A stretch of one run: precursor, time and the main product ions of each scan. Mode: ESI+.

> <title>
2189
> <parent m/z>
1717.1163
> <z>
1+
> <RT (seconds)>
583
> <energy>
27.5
mass/charge & abundance \\
146.9821 & 38 \\
184.0740 & 21 \\
623.5042 & 27 \\
624.5073 & 22 \\
625.5152 & 13 \\
647.5018 & 100 \\
771.4974 & 29 \\
830.5726 & 14 \\
844.7676 & 8 \\
1168.5280 & 9 \\
//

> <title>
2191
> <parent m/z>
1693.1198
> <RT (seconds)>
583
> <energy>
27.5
mass/charge & abundance \\
146.9823 & 40 \\
184.0732 & 16 \\
450.0870 & 10 \\
601.5238 & 14 \\
623.5013 & 100 \\
747.4958 & 48 \\
770.6741 & 10 \\
806.5677 & 42 \\
1097.4429 & 11 \\
1143.5155 & 11 \\
//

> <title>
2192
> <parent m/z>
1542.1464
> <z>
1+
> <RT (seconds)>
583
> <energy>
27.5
mass/charge & abundance \\
125.0006 & 5 \\
184.0740 & 100 \\
421.8089 & 3 \\
1293.8921 & 3 \\
//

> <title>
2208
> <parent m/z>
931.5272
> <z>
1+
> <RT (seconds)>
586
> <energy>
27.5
mass/charge & abundance \\
91.9497 & 4 \\
268.9816 & 4 \\
286.9911 & 100 \\
305.0019 & 5 \\
485.2074 & 4 \\
931.5320 & 16 \\
//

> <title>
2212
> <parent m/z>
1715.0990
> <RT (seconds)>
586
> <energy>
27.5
mass/charge & abundance \\
146.9816 & 54 \\
195.6615 & 16 \\
240.3127 & 17 \\
601.5229 & 24 \\
623.5025 & 100 \\
647.5086 & 25 \\
747.4899 & 69 \\
806.5685 & 40 \\
833.7680 & 23 \\
1324.5288 & 25 \\
//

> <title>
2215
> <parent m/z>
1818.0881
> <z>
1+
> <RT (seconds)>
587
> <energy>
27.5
mass/charge & abundance \\
146.9820 & 11 \\
188.0484 & 9 \\
286.9907 & 100 \\
383.8002 & 12 \\
646.6547 & 13 \\
730.7366 & 13 \\
766.6373 & 14 \\
784.1827 & 14 \\
931.5287 & 60 \\
932.5268 & 30 \\
//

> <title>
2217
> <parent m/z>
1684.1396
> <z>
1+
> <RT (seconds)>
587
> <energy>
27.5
mass/charge & abundance \\
146.9819 & 100 \\
184.0742 & 61 \\
546.9504 & 42 \\
623.5063 & 75 \\
705.0552 & 57 \\
716.5209 & 60 \\
775.5990 & 86 \\
806.5719 & 66 \\
1040.7437 & 49 \\
1599.6113 & 51 \\
//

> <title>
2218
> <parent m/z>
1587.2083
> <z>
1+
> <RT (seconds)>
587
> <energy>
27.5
mass/charge & abundance \\
125.6858 & 8 \\
139.9079 & 9 \\
146.9821 & 24 \\
184.0739 & 100 \\
187.8361 & 10 \\
320.1341 & 12 \\
448.6008 & 15 \\
623.2711 & 14 \\
851.2619 & 16 \\
1451.3483 & 17 \\
//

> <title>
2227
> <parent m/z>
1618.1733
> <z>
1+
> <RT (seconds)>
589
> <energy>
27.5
mass/charge & abundance \\
146.9817 & 8 \\
179.4958 & 4 \\
184.0740 & 100 \\
253.0081 & 5 \\
289.3839 & 4 \\
607.3217 & 5 \\
649.5217 & 6 \\
866.2897 & 5 \\
1374.7853 & 7 \\
1500.2679 & 6 \\
//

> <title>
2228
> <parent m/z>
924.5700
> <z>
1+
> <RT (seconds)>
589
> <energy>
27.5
mass/charge & abundance \\
86.0968 & 27 \\
91.9512 & 34 \\
146.9821 & 38 \\
379.3678 & 7 \\
386.7587 & 7 \\
467.2548 & 7 \\
651.5330 & 13 \\
673.5192 & 100 \\
797.5100 & 34 \\
856.5818 & 19 \\
//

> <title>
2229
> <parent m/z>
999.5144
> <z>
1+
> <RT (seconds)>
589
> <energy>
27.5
mass/charge & abundance \\
86.0211 & 6 \\
91.9520 & 29 \\
139.1145 & 7 \\
286.9913 & 100 \\
702.8713 & 8 \\
931.5381 & 54 \\
//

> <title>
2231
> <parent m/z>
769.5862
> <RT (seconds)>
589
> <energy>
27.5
mass/charge & abundance \\
86.0968 & 13 \\
91.9480 & 6 \\
91.9533 & 7 \\
146.9823 & 29 \\
184.0741 & 100 \\
185.0775 & 27 \\
186.0783 & 12 \\
564.5045 & 7 \\
586.4945 & 16 \\
702.1599 & 4 \\
//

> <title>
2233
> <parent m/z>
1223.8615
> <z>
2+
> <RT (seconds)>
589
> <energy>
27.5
mass/charge & abundance \\
623.5049 & 100 \\
624.5079 & 62 \\
659.6982 & 61 \\
775.3260 & 63 \\
797.5112 & 65 \\
832.5844 & 73 \\
951.9869 & 62 \\
1043.6157 & 64 \\
1492.3295 & 72 \\
1495.4391 & 75 \\
//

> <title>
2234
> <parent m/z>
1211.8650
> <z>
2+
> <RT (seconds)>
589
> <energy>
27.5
mass/charge & abundance \\
431.7155 & 54 \\
623.5043 & 99 \\
806.5704 & 100 \\
807.5867 & 62 \\
974.5213 & 60 \\
//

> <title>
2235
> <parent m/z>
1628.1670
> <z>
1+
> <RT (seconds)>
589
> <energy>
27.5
mass/charge & abundance \\
146.9819 & 100 \\
184.0737 & 89 \\
188.0873 & 33 \\
314.3025 & 38 \\
635.5081 & 49 \\
687.0910 & 46 \\
773.5093 & 50 \\
//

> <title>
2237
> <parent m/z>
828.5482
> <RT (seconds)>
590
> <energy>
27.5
mass/charge & abundance \\
86.0969 & 62 \\
90.9259 & 27 \\
91.9482 & 59 \\
91.9542 & 76 \\
94.9294 & 29 \\
146.9830 & 85 \\
184.0750 & 100 \\
342.1075 & 32 \\
645.4897 & 84 \\
//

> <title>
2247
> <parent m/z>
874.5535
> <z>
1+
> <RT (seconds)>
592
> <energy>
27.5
mass/charge & abundance \\
86.0967 & 37 \\
91.9504 & 19 \\
146.9823 & 90 \\
491.2587 & 5 \\
601.5220 & 22 \\
623.5031 & 100 \\
623.6054 & 5 \\
747.4970 & 33 \\
806.5701 & 29 \\
//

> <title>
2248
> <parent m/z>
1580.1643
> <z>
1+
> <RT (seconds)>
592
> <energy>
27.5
mass/charge & abundance \\
146.9818 & 18 \\
184.0742 & 100 \\
253.8833 & 13 \\
355.8698 & 12 \\
424.3341 & 14 \\
531.5693 & 17 \\
586.4194 & 14 \\
609.6705 & 15 \\
623.5012 & 18 \\
669.4694 & 17 \\
//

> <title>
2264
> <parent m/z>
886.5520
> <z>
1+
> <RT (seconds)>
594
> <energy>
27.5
mass/charge & abundance \\
86.0968 & 20 \\
91.9549 & 9 \\
146.9822 & 31 \\
184.0742 & 16 \\
283.0198 & 100 \\
284.0233 & 20 \\
604.5434 & 21 \\
635.5020 & 58 \\
759.4879 & 14 \\
818.5630 & 12 \\
//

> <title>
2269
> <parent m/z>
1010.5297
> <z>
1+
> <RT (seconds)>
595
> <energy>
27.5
mass/charge & abundance \\
91.9502 & 67 \\
98.9728 & 25 \\
146.9822 & 78 \\
423.7462 & 25 \\
484.8629 & 30 \\
623.4985 & 100 \\
747.4936 & 65 \\
757.0555 & 28 \\
806.5734 & 50 \\
946.2248 & 33 \\
//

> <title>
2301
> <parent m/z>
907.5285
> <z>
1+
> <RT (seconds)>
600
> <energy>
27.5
mass/charge & abundance \\
91.9482 & 8 \\
91.9542 & 10 \\
286.9913 & 100 \\
305.0043 & 5 \\
328.0199 & 5 \\
478.6764 & 5 \\
907.5295 & 21 \\
//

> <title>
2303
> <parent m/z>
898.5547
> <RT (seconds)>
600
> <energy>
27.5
mass/charge & abundance \\
86.0971 & 23 \\
87.0639 & 14 \\
91.9502 & 51 \\
146.9823 & 56 \\
213.1806 & 12 \\
352.2055 & 16 \\
635.6396 & 15 \\
647.4968 & 100 \\
771.4910 & 32 \\
781.3242 & 16 \\
//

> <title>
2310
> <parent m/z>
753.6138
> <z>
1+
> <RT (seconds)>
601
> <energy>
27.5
mass/charge & abundance \\
86.0967 & 3 \\
184.0741 & 100 \\
//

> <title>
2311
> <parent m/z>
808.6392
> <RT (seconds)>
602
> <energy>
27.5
mass/charge & abundance \\
86.0967 & 5 \\
184.0741 & 100 \\
//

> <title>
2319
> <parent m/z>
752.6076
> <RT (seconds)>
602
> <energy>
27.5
mass/charge & abundance \\
86.0967 & 5 \\
91.9507 & 7 \\
184.0740 & 100 \\
//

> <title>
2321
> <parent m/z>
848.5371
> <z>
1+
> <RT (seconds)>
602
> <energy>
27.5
mass/charge & abundance \\
86.0966 & 46 \\
91.9495 & 32 \\
91.9547 & 17 \\
146.9825 & 100 \\
184.0742 & 41 \\
575.5031 & 14 \\
577.3286 & 15 \\
597.4871 & 91 \\
779.0478 & 13 \\
780.5513 & 28 \\
//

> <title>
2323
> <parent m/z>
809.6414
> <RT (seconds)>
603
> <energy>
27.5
mass/charge & abundance \\
86.0967 & 5 \\
184.0741 & 100 \\
185.0776 & 12 \\
//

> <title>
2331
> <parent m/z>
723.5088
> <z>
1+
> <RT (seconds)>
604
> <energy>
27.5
mass/charge & abundance \\
55.0286 & 6 \\
60.0552 & 9 \\
439.2049 & 17 \\
495.2678 & 100 \\
551.3308 & 78 \\
607.3934 & 35 \\
663.4567 & 6 \\
//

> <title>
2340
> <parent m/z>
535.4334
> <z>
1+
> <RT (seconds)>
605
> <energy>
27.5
mass/charge & abundance \\
55.6265 & 21 \\
70.2379 & 27 \\
91.9515 & 92 \\
135.6708 & 38 \\
535.4344 & 100 \\
//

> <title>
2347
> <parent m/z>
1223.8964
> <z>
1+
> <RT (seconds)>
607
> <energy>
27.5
mass/charge & abundance \\
91.9500 & 13 \\
91.9554 & 6 \\
275.3164 & 4 \\
281.6962 & 4 \\
327.3254 & 4 \\
561.4468 & 7 \\
685.3246 & 6 \\
685.4376 & 100 \\
990.4200 & 5 \\
1075.2748 & 4 \\
//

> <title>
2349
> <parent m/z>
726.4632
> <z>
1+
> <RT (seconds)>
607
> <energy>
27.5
mass/charge & abundance \\
685.4379 & 100 \\
726.4664 & 4 \\
//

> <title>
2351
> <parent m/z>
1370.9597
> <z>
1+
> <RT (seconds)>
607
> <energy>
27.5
mass/charge & abundance \\
104.8761 & 9 \\
131.1339 & 8 \\
146.9822 & 12 \\
176.0569 & 10 \\
495.2672 & 61 \\
517.7352 & 11 \\
551.3314 & 85 \\
607.3942 & 100 \\
663.4576 & 58 \\
695.7817 & 11 \\
//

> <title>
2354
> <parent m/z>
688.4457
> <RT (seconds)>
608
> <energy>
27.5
mass/charge & abundance \\
91.9506 & 72 \\
106.0362 & 36 \\
139.9319 & 32 \\
212.0451 & 36 \\
212.9928 & 39 \\
688.4515 & 100 \\
//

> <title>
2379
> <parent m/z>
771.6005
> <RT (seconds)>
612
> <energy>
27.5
mass/charge & abundance \\
86.0966 & 6 \\
91.9493 & 4 \\
184.0739 & 100 \\
185.0774 & 30 \\
186.0782 & 16 \\
//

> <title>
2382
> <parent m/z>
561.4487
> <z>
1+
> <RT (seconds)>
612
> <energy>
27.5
mass/charge & abundance \\
54.0501 & 9 \\
91.9497 & 54 \\
270.7919 & 13 \\
295.2378 & 12 \\
561.4521 & 100 \\
//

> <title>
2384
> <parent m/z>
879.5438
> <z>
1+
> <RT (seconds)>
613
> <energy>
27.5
mass/charge & abundance \\
91.9493 & 99 \\
102.9655 & 32 \\
133.9937 & 35 \\
146.9816 & 79 \\
537.9823 & 35 \\
611.4973 & 100 \\
794.5536 & 39 \\
//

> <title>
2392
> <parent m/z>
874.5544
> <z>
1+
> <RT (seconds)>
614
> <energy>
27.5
mass/charge & abundance \\
86.0967 & 31 \\
91.9504 & 7 \\
146.9822 & 54 \\
313.2743 & 5 \\
601.5203 & 12 \\
623.5028 & 100 \\
747.4969 & 36 \\
806.5700 & 23 \\
//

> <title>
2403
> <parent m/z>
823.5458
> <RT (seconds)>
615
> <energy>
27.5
mass/charge & abundance \\
86.0968 & 9 \\
91.9476 & 5 \\
91.9539 & 8 \\
162.9563 & 10 \\
184.0740 & 100 \\
185.0773 & 14 \\
//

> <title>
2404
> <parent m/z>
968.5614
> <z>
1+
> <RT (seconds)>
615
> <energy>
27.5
mass/charge & abundance \\
86.0969 & 26 \\
91.9488 & 69 \\
91.9550 & 41 \\
125.8558 & 24 \\
135.9629 & 24 \\
146.9825 & 81 \\
233.9834 & 26 \\
397.1330 & 26 \\
627.5378 & 51 \\
649.5148 & 100 \\
//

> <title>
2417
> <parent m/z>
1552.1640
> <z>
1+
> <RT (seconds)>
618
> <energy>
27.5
mass/charge & abundance \\
146.9822 & 11 \\
184.0741 & 100 \\
345.3305 & 12 \\
483.1085 & 9 \\
524.8979 & 10 \\
540.0878 & 10 \\
623.5052 & 19 \\
668.8632 & 11 \\
717.2054 & 10 \\
1334.1698 & 13 \\
//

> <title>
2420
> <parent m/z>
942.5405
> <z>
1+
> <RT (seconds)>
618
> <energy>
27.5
mass/charge & abundance \\
86.0968 & 32 \\
91.9492 & 26 \\
146.9821 & 46 \\
203.9163 & 8 \\
601.5187 & 10 \\
623.5038 & 100 \\
674.5210 & 16 \\
739.2361 & 9 \\
747.4909 & 31 \\
806.5654 & 30 \\
//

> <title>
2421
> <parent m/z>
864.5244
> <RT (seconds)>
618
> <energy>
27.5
mass/charge & abundance \\
86.0967 & 47 \\
91.9474 & 41 \\
91.9538 & 73 \\
146.9826 & 78 \\
146.9928 & 15 \\
516.3552 & 16 \\
623.5054 & 100 \\
735.4332 & 16 \\
747.4969 & 28 \\
806.5626 & 35 \\
//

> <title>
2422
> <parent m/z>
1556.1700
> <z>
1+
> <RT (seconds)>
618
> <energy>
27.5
mass/charge & abundance \\
109.4813 & 5 \\
124.5426 & 6 \\
145.1626 & 6 \\
146.9814 & 9 \\
151.1291 & 6 \\
183.3703 & 6 \\
184.0742 & 100 \\
318.5601 & 8 \\
623.5070 & 14 \\
1434.3810 & 14 \\
//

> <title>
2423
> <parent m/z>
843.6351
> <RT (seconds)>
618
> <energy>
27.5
mass/charge & abundance \\
86.0969 & 25 \\
91.9494 & 84 \\
92.9043 & 18 \\
99.0157 & 20 \\
146.9821 & 35 \\
159.8903 & 21 \\
184.0742 & 100 \\
279.0938 & 21 \\
//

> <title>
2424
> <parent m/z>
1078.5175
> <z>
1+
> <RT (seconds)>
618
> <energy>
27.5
mass/charge & abundance \\
85.0625 & 17 \\
86.0968 & 39 \\
91.9507 & 50 \\
146.9820 & 40 \\
623.5045 & 100 \\
747.4923 & 54 \\
806.5661 & 43 \\
877.5263 & 22 \\
//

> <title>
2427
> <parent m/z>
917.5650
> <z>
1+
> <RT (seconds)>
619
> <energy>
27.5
mass/charge & abundance \\
66.9099 & 16 \\
86.0970 & 19 \\
91.9505 & 100 \\
91.9555 & 23 \\
146.9825 & 57 \\
318.7431 & 25 \\
527.3625 & 25 \\
649.5156 & 74 \\
773.4996 & 29 \\
//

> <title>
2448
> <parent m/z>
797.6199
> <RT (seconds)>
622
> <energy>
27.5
mass/charge & abundance \\
86.0968 & 6 \\
91.9516 & 14 \\
146.9822 & 4 \\
184.0740 & 100 \\
185.0775 & 20 \\
186.0787 & 12 \\
//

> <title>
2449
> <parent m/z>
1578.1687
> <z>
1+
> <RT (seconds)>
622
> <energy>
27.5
mass/charge & abundance \\
146.9815 & 21 \\
184.0740 & 100 \\
438.2605 & 10 \\
491.9377 & 10 \\
540.2303 & 10 \\
582.6376 & 11 \\
611.5027 & 12 \\
623.5015 & 17 \\
747.5087 & 14 \\
1514.4038 & 16 \\
//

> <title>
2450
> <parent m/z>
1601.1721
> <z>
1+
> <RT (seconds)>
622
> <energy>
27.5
mass/charge & abundance \\
119.1847 & 27 \\
146.9819 & 45 \\
260.6053 & 40 \\
292.6168 & 42 \\
299.5855 & 46 \\
349.9940 & 42 \\
595.7289 & 46 \\
623.4986 & 70 \\
624.5091 & 100 \\
1336.2823 & 72 \\
//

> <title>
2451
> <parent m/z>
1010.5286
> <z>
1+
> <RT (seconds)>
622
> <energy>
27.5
mass/charge & abundance \\
86.0967 & 35 \\
91.9526 & 100 \\
97.9408 & 20 \\
146.9828 & 46 \\
335.8779 & 21 \\
529.2022 & 22 \\
623.5037 & 95 \\
806.5602 & 55 \\
//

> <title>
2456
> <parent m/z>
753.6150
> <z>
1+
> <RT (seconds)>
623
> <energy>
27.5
mass/charge & abundance \\
86.0967 & 11 \\
146.9821 & 7 \\
184.0740 & 100 \\
570.5239 & 24 \\
694.5151 & 10 \\
//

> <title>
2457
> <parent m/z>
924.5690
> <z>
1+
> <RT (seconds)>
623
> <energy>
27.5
mass/charge & abundance \\
86.0967 & 27 \\
146.9822 & 43 \\
513.2376 & 5 \\
651.5358 & 11 \\
673.5188 & 100 \\
797.5117 & 28 \\
856.5864 & 14 \\
//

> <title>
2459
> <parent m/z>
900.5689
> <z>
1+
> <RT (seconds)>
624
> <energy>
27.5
mass/charge & abundance \\
81.0698 & 4 \\
86.0967 & 34 \\
91.9508 & 16 \\
146.9823 & 59 \\
339.2908 & 5 \\
627.5338 & 11 \\
649.5194 & 100 \\
725.0995 & 5 \\
773.5112 & 30 \\
832.5819 & 22 \\
//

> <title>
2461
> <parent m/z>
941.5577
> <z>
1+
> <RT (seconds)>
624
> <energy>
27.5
mass/charge & abundance \\
86.0968 & 24 \\
91.9490 & 26 \\
91.9551 & 11 \\
146.9821 & 37 \\
355.3479 & 9 \\
651.5365 & 10 \\
673.5184 & 100 \\
779.1016 & 9 \\
797.5067 & 27 \\
856.5768 & 15 \\
//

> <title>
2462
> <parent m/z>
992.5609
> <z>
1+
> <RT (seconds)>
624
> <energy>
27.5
mass/charge & abundance \\
86.0965 & 26 \\
91.9484 & 19 \\
91.9550 & 17 \\
146.9822 & 34 \\
613.8392 & 5 \\
649.5340 & 5 \\
651.5336 & 12 \\
673.5187 & 100 \\
797.5098 & 31 \\
856.5769 & 17 \\
//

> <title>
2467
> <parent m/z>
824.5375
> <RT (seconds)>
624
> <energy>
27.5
mass/charge & abundance \\
86.0967 & 34 \\
91.9488 & 17 \\
91.9548 & 12 \\
146.9823 & 100 \\
184.0745 & 55 \\
185.0776 & 9 \\
551.5014 & 29 \\
573.4904 & 56 \\
697.4827 & 21 \\
756.5499 & 19 \\
//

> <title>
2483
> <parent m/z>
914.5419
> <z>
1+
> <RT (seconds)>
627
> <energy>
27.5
mass/charge & abundance \\
86.0971 & 35 \\
91.9539 & 25 \\
105.0684 & 9 \\
146.9821 & 39 \\
517.9204 & 10 \\
651.5369 & 14 \\
673.5200 & 100 \\
705.5146 & 10 \\
720.3638 & 11 \\
797.5090 & 23 \\
//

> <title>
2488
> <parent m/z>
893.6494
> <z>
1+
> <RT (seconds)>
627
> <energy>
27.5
mass/charge & abundance \\
86.0967 & 21 \\
91.9514 & 100 \\
134.0638 & 17 \\
146.9828 & 44 \\
150.9724 & 17 \\
184.0735 & 93 \\
421.3654 & 20 \\
560.4185 & 19 \\
698.4785 & 19 \\
727.1131 & 17 \\
//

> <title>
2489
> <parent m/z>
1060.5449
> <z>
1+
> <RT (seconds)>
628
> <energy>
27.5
mass/charge & abundance \\
86.0966 & 19 \\
91.9533 & 37 \\
146.9824 & 25 \\
203.8579 & 9 \\
205.1972 & 10 \\
491.4666 & 11 \\
653.9832 & 9 \\
673.5209 & 100 \\
797.5123 & 49 \\
856.5826 & 21 \\
//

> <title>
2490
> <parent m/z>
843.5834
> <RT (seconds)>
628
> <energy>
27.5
mass/charge & abundance \\
86.0962 & 37 \\
91.9483 & 70 \\
91.9541 & 90 \\
146.9826 & 100 \\
470.1000 & 38 \\
//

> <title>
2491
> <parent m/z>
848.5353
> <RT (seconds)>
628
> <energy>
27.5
mass/charge & abundance \\
86.0968 & 28 \\
91.9537 & 31 \\
120.9666 & 26 \\
146.9825 & 23 \\
162.9564 & 18 \\
184.0740 & 35 \\
222.0149 & 100 \\
549.6800 & 13 \\
597.4830 & 13 \\
649.5207 & 12 \\
//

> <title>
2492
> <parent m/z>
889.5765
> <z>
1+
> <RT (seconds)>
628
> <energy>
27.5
mass/charge & abundance \\
86.0968 & 41 \\
91.9490 & 100 \\
91.9551 & 60 \\
304.9024 & 36 \\
391.8551 & 32 \\
694.5105 & 68 \\
859.6306 & 37 \\
881.4592 & 34 \\
//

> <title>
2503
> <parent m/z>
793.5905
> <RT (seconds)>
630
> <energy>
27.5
mass/charge & abundance \\
86.0968 & 8 \\
91.9500 & 14 \\
146.9822 & 7 \\
184.0740 & 100 \\
185.0768 & 11 \\
588.5394 & 3 \\
//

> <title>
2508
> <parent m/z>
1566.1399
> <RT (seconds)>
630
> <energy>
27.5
mass/charge & abundance \\
146.9826 & 100 \\
184.0736 & 56 \\
577.5238 & 30 \\
599.5051 & 39 \\
623.5047 & 60 \\
649.5204 & 56 \\
697.4802 & 30 \\
747.5034 & 43 \\
782.5696 & 39 \\
832.5757 & 26 \\
//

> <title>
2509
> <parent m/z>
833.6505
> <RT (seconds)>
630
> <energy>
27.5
mass/charge & abundance \\
86.0967 & 18 \\
91.9515 & 5 \\
146.9823 & 29 \\
184.0740 & 100 \\
628.5383 & 4 \\
649.5168 & 5 \\
650.5228 & 37 \\
774.5148 & 6 \\
//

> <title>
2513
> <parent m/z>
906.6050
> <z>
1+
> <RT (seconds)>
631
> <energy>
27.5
mass/charge & abundance \\
91.9540 & 100 \\
145.9695 & 31 \\
146.9824 & 53 \\
212.1327 & 36 \\
326.8685 & 38 \\
365.8760 & 36 \\
445.8740 & 35 \\
860.8167 & 41 \\
//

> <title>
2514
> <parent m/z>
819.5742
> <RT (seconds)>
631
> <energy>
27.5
mass/charge & abundance \\
91.9495 & 86 \\
146.9826 & 21 \\
184.0738 & 100 \\
456.2326 & 16 \\
514.8273 & 18 \\
772.5018 & 19 \\
//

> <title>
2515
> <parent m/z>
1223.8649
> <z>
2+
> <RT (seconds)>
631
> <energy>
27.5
mass/charge & abundance \\
306.1416 & 17 \\
344.6786 & 15 \\
573.4925 & 23 \\
673.5217 & 100 \\
674.5300 & 31 \\
756.5632 & 25 \\
797.5108 & 60 \\
842.9312 & 19 \\
856.5902 & 52 \\
1064.7150 & 19 \\
//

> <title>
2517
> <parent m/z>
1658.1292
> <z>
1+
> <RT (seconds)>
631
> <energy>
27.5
mass/charge & abundance \\
146.9820 & 47 \\
253.7000 & 26 \\
306.8416 & 31 \\
358.7008 & 30 \\
421.9453 & 33 \\
663.5125 & 39 \\
673.5230 & 100 \\
723.4857 & 45 \\
897.1894 & 44 \\
1643.6884 & 44 \\
//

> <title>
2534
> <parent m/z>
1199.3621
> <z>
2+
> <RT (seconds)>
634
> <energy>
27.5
mass/charge & abundance \\
577.5174 & 35 \\
599.5026 & 100 \\
600.5063 & 33 \\
673.5189 & 86 \\
674.5201 & 34 \\
723.4941 & 70 \\
724.4953 & 30 \\
782.5709 & 88 \\
797.5148 & 44 \\
856.5858 & 39 \\
//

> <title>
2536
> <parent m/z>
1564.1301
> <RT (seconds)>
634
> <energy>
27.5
mass/charge & abundance \\
146.9825 & 100 \\
184.0741 & 36 \\
577.5214 & 25 \\
599.5053 & 68 \\
600.5043 & 28 \\
723.4964 & 50 \\
724.4968 & 25 \\
756.5630 & 21 \\
782.5561 & 72 \\
1509.9332 & 22 \\
//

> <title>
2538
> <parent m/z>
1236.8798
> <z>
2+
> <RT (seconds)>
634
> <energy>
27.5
mass/charge & abundance \\
599.4977 & 72 \\
673.5193 & 100 \\
674.5192 & 45 \\
723.4952 & 46 \\
782.5720 & 89 \\
783.5666 & 41 \\
797.5205 & 36 \\
856.5902 & 51 \\
1535.3252 & 33 \\
1746.3662 & 38 \\
//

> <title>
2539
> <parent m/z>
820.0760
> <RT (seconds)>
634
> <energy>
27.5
mass/charge & abundance \\
86.0968 & 7 \\
91.9500 & 19 \\
102.0668 & 4 \\
184.0740 & 100 \\
276.8737 & 5 \\
457.3655 & 5 \\
575.8029 & 5 \\
//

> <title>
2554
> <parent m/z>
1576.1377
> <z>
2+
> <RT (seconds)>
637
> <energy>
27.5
mass/charge & abundance \\
577.5207 & 21 \\
578.5255 & 7 \\
599.5029 & 62 \\
600.5051 & 26 \\
723.4968 & 62 \\
724.5005 & 24 \\
782.5698 & 100 \\
783.5709 & 45 \\
784.5781 & 5 \\
1543.1611 & 6 \\
//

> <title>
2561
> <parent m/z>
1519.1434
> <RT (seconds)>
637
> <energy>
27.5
mass/charge & abundance \\
125.0003 & 4 \\
146.9822 & 6 \\
184.0740 & 100 \\
185.0773 & 3 \\
198.0895 & 3 \\
760.5869 & 3 \\
//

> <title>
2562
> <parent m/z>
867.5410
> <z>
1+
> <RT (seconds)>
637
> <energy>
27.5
mass/charge & abundance \\
86.0966 & 45 \\
91.9526 & 69 \\
146.9823 & 100 \\
264.7031 & 16 \\
496.8705 & 14 \\
577.5187 & 28 \\
599.4984 & 79 \\
723.4946 & 46 \\
782.5630 & 44 \\
//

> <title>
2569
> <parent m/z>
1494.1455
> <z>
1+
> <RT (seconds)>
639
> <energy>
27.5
mass/charge & abundance \\
184.0740 & 100 \\
//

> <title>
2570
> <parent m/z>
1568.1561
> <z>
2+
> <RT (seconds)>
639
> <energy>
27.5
mass/charge & abundance \\
577.5222 & 23 \\
599.5029 & 74 \\
600.5076 & 7 \\
603.5353 & 20 \\
625.5187 & 57 \\
723.4960 & 65 \\
749.5112 & 46 \\
782.5698 & 100 \\
783.5710 & 15 \\
808.5850 & 69 \\
//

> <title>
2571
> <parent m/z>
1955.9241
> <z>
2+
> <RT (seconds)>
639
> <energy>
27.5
mass/charge & abundance \\
577.5217 & 14 \\
599.5039 & 55 \\
600.5058 & 13 \\
723.4960 & 54 \\
724.5032 & 11 \\
782.5696 & 100 \\
783.5745 & 30 \\
784.5763 & 5 \\
1542.1495 & 13 \\
1543.1372 & 6 \\
//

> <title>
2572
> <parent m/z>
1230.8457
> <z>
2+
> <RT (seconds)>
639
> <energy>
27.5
mass/charge & abundance \\
577.5229 & 11 \\
578.5242 & 7 \\
599.5028 & 52 \\
600.5059 & 18 \\
723.4965 & 51 \\
724.5040 & 12 \\
782.5693 & 100 \\
783.5714 & 29 \\
1542.1416 & 6 \\
1588.6608 & 4 \\
//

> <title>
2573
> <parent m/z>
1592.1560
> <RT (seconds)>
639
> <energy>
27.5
mass/charge & abundance \\
146.9821 & 100 \\
599.5055 & 81 \\
600.5020 & 30 \\
649.5193 & 50 \\
723.5021 & 45 \\
773.5071 & 31 \\
782.5737 & 65 \\
783.5726 & 28 \\
832.5920 & 37 \\
1488.6949 & 27 \\
//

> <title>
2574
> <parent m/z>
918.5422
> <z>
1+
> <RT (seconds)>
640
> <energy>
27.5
mass/charge & abundance \\
86.0967 & 29 \\
91.9501 & 71 \\
146.9822 & 100 \\
572.2324 & 12 \\
577.5174 & 34 \\
599.5018 & 60 \\
625.2423 & 12 \\
723.4951 & 33 \\
730.8657 & 11 \\
782.5632 & 34 \\
//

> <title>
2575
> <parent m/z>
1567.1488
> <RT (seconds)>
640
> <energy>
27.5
mass/charge & abundance \\
146.9824 & 94 \\
184.0739 & 42 \\
577.5230 & 43 \\
599.5026 & 100 \\
600.5079 & 52 \\
623.5024 & 33 \\
723.4999 & 62 \\
724.4924 & 24 \\
782.5707 & 88 \\
783.5720 & 32 \\
//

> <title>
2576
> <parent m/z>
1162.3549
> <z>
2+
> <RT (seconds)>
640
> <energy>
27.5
mass/charge & abundance \\
198.0897 & 4 \\
467.2548 & 5 \\
577.5209 & 38 \\
578.5237 & 10 \\
599.5031 & 100 \\
600.5063 & 28 \\
723.4962 & 73 \\
724.4995 & 26 \\
782.5698 & 91 \\
783.5729 & 34 \\
//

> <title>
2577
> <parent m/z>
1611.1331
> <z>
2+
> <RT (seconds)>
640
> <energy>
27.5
mass/charge & abundance \\
577.5185 & 12 \\
578.5220 & 8 \\
599.5028 & 51 \\
600.5066 & 28 \\
723.4957 & 55 \\
724.4983 & 30 \\
782.4211 & 4 \\
782.5699 & 100 \\
783.5735 & 68 \\
1543.1616 & 8 \\
//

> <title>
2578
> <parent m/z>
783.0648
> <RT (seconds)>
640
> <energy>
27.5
mass/charge & abundance \\
86.0967 & 25 \\
109.1021 & 4 \\
146.9823 & 100 \\
184.0749 & 5 \\
577.5215 & 16 \\
578.5232 & 5 \\
599.5027 & 27 \\
600.5052 & 5 \\
723.4926 & 7 \\
//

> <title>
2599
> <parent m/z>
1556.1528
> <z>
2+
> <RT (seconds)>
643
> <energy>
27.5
mass/charge & abundance \\
577.5193 & 23 \\
599.5037 & 73 \\
600.5062 & 34 \\
625.5190 & 30 \\
723.4967 & 70 \\
724.4987 & 26 \\
749.5131 & 21 \\
782.5699 & 100 \\
783.5748 & 41 \\
808.5899 & 29 \\
//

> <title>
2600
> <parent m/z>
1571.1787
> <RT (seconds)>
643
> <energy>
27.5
mass/charge & abundance \\
146.9822 & 40 \\
184.0739 & 100 \\
599.5057 & 21 \\
600.5102 & 11 \\
625.5199 & 8 \\
626.5246 & 9 \\
723.4970 & 18 \\
724.5104 & 9 \\
782.5721 & 18 \\
783.5773 & 11 \\
//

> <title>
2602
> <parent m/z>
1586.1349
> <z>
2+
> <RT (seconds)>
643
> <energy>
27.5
mass/charge & abundance \\
577.5264 & 20 \\
599.5024 & 60 \\
600.5070 & 30 \\
723.4918 & 68 \\
724.4938 & 44 \\
782.5703 & 100 \\
783.5726 & 63 \\
2390.6584 & 14 \\
2430.8696 & 15 \\
2804.5164 & 15 \\
//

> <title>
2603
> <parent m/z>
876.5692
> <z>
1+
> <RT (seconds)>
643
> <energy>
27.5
mass/charge & abundance \\
86.0967 & 30 \\
91.9489 & 34 \\
91.9551 & 14 \\
146.9823 & 100 \\
300.0148 & 7 \\
301.8549 & 7 \\
603.5352 & 25 \\
625.5200 & 76 \\
749.5144 & 35 \\
808.5767 & 22 \\
//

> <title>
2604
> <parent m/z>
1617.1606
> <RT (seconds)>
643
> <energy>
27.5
mass/charge & abundance \\
146.9817 & 100 \\
507.7334 & 53 \\
599.5036 & 86 \\
600.5100 & 37 \\
673.5224 & 94 \\
674.5231 & 54 \\
723.5009 & 68 \\
724.5015 & 40 \\
782.5699 & 56 \\
970.8124 & 31 \\
//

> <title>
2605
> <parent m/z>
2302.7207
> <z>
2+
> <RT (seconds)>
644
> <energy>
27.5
mass/charge & abundance \\
577.5201 & 11 \\
599.5024 & 38 \\
600.5048 & 8 \\
723.4963 & 41 \\
724.5010 & 9 \\
774.6052 & 5 \\
782.5701 & 100 \\
783.5726 & 22 \\
1542.1680 & 9 \\
1543.1532 & 4 \\
//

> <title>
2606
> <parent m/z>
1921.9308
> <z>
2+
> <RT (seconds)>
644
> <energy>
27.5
mass/charge & abundance \\
577.5219 & 15 \\
599.5032 & 54 \\
600.5065 & 15 \\
723.4960 & 53 \\
724.4987 & 15 \\
782.5701 & 100 \\
783.5729 & 33 \\
784.5757 & 5 \\
1542.1528 & 7 \\
1543.1475 & 7 \\
//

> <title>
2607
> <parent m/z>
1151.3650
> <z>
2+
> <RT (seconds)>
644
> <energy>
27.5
mass/charge & abundance \\
184.0741 & 100 \\
432.0903 & 11 \\
515.4014 & 12 \\
599.5048 & 21 \\
600.5074 & 20 \\
662.7159 & 12 \\
760.5918 & 18 \\
782.5715 & 30 \\
1670.7233 & 14 \\
2084.4292 & 13 \\
//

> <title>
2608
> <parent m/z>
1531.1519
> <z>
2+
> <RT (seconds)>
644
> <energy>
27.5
mass/charge & abundance \\
504.3473 & 23 \\
577.5231 & 20 \\
599.5010 & 62 \\
600.5123 & 27 \\
723.4982 & 55 \\
724.5005 & 25 \\
760.5873 & 44 \\
761.5914 & 17 \\
782.5706 & 100 \\
783.5733 & 46 \\
//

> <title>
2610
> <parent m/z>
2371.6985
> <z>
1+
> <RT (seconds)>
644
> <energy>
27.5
mass/charge & abundance \\
577.5203 & 16 \\
599.5037 & 100 \\
600.5090 & 34 \\
723.4961 & 69 \\
724.5000 & 45 \\
782.5704 & 76 \\
783.5723 & 69 \\
973.9258 & 15 \\
1286.2233 & 16 \\
1873.4462 & 16 \\
//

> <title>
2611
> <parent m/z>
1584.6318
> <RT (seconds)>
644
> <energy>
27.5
mass/charge & abundance \\
146.9823 & 92 \\
184.0733 & 62 \\
577.5204 & 49 \\
599.5042 & 100 \\
600.5063 & 25 \\
723.4912 & 64 \\
724.5034 & 30 \\
782.5755 & 73 \\
783.5723 & 32 \\
1374.0262 & 22 \\
//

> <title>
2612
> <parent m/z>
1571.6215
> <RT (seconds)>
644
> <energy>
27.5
mass/charge & abundance \\
146.9822 & 33 \\
184.0740 & 100 \\
577.5236 & 7 \\
599.5048 & 22 \\
600.5073 & 10 \\
626.5211 & 12 \\
723.4987 & 10 \\
724.5007 & 11 \\
782.5709 & 20 \\
783.5746 & 7 \\
//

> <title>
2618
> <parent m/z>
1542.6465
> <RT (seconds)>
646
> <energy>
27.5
mass/charge & abundance \\
146.9823 & 90 \\
198.0895 & 9 \\
467.2552 & 5 \\
577.5208 & 33 \\
599.5030 & 100 \\
600.5052 & 10 \\
723.4960 & 59 \\
724.4990 & 7 \\
782.5693 & 58 \\
783.5701 & 7 \\
//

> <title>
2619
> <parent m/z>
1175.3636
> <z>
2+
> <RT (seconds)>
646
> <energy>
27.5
mass/charge & abundance \\
577.5224 & 34 \\
599.5031 & 100 \\
600.5068 & 33 \\
625.5187 & 59 \\
723.4966 & 79 \\
724.5001 & 25 \\
749.5109 & 36 \\
782.5688 & 97 \\
783.5724 & 35 \\
808.5854 & 45 \\
//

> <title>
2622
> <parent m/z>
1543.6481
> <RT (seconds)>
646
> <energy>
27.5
mass/charge & abundance \\
146.9822 & 100 \\
198.0899 & 11 \\
577.5204 & 38 \\
578.5238 & 25 \\
599.5032 & 95 \\
600.5064 & 78 \\
723.4960 & 55 \\
724.4991 & 47 \\
782.5694 & 49 \\
783.5726 & 52 \\
//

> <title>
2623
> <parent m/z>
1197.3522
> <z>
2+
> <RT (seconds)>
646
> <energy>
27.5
mass/charge & abundance \\
577.5196 & 25 \\
578.5264 & 13 \\
599.5041 & 72 \\
600.5068 & 41 \\
601.5141 & 9 \\
723.4954 & 56 \\
724.5023 & 37 \\
782.5692 & 100 \\
783.5732 & 68 \\
784.5845 & 12 \\
//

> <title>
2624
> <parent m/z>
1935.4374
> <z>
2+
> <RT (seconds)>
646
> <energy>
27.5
mass/charge & abundance \\
577.5221 & 15 \\
599.5022 & 49 \\
600.5045 & 11 \\
625.5221 & 12 \\
723.4966 & 53 \\
724.5093 & 12 \\
782.5715 & 100 \\
783.5716 & 25 \\
808.5859 & 25 \\
809.5840 & 8 \\
//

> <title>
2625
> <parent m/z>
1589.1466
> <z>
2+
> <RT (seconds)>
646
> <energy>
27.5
mass/charge & abundance \\
577.5228 & 18 \\
599.5022 & 70 \\
600.5073 & 16 \\
625.5199 & 25 \\
723.4948 & 59 \\
724.5000 & 14 \\
749.5101 & 22 \\
782.5702 & 100 \\
783.5722 & 34 \\
808.5845 & 36 \\
//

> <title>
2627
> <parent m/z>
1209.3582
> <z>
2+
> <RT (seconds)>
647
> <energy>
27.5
mass/charge & abundance \\
577.5194 & 29 \\
599.5029 & 73 \\
600.5087 & 21 \\
625.5165 & 49 \\
723.4960 & 67 \\
724.5025 & 19 \\
749.5079 & 36 \\
782.5723 & 100 \\
783.5699 & 42 \\
808.5894 & 51 \\
//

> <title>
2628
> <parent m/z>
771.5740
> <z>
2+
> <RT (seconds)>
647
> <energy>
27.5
mass/charge & abundance \\
184.0740 & 100 \\
185.0768 & 11 \\
528.2820 & 3 \\
1239.6259 & 3 \\
//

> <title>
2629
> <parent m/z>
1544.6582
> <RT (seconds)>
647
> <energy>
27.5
mass/charge & abundance \\
146.9823 & 100 \\
184.0740 & 81 \\
599.5026 & 58 \\
600.5068 & 73 \\
601.5093 & 38 \\
723.4963 & 34 \\
724.4997 & 48 \\
782.5696 & 29 \\
783.5732 & 46 \\
784.5788 & 28 \\
//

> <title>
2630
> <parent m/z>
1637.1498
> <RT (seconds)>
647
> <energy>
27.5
mass/charge & abundance \\
146.9821 & 100 \\
599.5062 & 61 \\
600.5098 & 35 \\
625.5215 & 44 \\
626.5217 & 30 \\
723.4979 & 39 \\
749.5125 & 33 \\
782.5724 & 45 \\
783.5718 & 35 \\
808.5881 & 38 \\
//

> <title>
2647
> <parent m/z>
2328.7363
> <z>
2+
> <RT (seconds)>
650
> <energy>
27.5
mass/charge & abundance \\
599.4982 & 71 \\
782.5801 & 100 \\
832.5828 & 58 \\
1097.8936 & 60 \\
1525.4296 & 67 \\
2103.5295 & 60 \\
2181.4883 & 66 \\
2741.7607 & 66 \\
3043.0300 & 66 \\
3390.2812 & 72 \\
//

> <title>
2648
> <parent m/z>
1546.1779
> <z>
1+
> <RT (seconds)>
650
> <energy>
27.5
mass/charge & abundance \\
184.0740 & 100 \\
185.0772 & 6 \\
//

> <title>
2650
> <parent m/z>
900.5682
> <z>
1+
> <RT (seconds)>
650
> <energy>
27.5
mass/charge & abundance \\
86.0967 & 28 \\
91.9503 & 3 \\
146.9822 & 44 \\
341.3076 & 7 \\
489.2390 & 3 \\
627.5357 & 11 \\
649.5190 & 100 \\
773.5121 & 27 \\
832.5843 & 15 \\
//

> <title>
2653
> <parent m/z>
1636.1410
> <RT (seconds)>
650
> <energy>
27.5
mass/charge & abundance \\
146.9821 & 75 \\
184.0736 & 29 \\
599.5068 & 68 \\
649.5211 & 100 \\
650.5245 & 57 \\
723.4954 & 34 \\
773.5110 & 30 \\
782.5804 & 47 \\
808.5805 & 42 \\
832.5818 & 34 \\
//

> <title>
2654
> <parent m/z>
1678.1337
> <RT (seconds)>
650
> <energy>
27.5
mass/charge & abundance \\
146.9821 & 46 \\
599.5029 & 15 \\
613.7967 & 13 \\
649.5187 & 100 \\
650.5209 & 65 \\
773.5158 & 35 \\
774.5193 & 26 \\
775.5267 & 14 \\
832.5944 & 26 \\
833.5951 & 34 \\
//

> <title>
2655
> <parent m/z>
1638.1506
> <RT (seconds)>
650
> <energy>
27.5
mass/charge & abundance \\
136.8857 & 28 \\
146.9819 & 100 \\
147.7330 & 25 \\
184.0737 & 62 \\
379.7965 & 41 \\
391.4976 & 35 \\
649.5259 & 81 \\
853.7084 & 50 \\
//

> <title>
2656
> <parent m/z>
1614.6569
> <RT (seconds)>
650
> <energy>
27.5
mass/charge & abundance \\
123.8461 & 12 \\
146.9821 & 44 \\
184.0744 & 100 \\
230.6523 & 14 \\
463.5282 & 20 \\
599.5064 & 43 \\
649.5196 & 50 \\
706.8641 & 17 \\
918.1395 & 26 \\
1308.1643 & 20 \\
//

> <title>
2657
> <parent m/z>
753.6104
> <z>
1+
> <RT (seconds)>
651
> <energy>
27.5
mass/charge & abundance \\
91.9490 & 14 \\
91.9552 & 5 \\
184.0741 & 100 \\
//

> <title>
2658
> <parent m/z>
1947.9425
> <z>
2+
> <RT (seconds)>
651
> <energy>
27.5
mass/charge & abundance \\
649.5217 & 70 \\
650.5234 & 52 \\
723.4974 & 51 \\
773.5117 & 49 \\
782.5751 & 100 \\
832.5873 & 87 \\
1965.4030 & 38 \\
2758.7258 & 52 \\
2829.5122 & 37 \\
3207.1377 & 40 \\
//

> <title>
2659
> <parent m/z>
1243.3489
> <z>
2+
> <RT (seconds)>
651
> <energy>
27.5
mass/charge & abundance \\
251.8839 & 38 \\
271.1221 & 37 \\
300.1944 & 43 \\
347.1980 & 40 \\
373.3817 & 45 \\
526.3326 & 51 \\
600.1519 & 46 \\
649.5193 & 100 \\
723.4981 & 58 \\
833.5934 & 79 \\
//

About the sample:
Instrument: Thermo Q Exactive Orbitrap
Run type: pooled QC
Sample: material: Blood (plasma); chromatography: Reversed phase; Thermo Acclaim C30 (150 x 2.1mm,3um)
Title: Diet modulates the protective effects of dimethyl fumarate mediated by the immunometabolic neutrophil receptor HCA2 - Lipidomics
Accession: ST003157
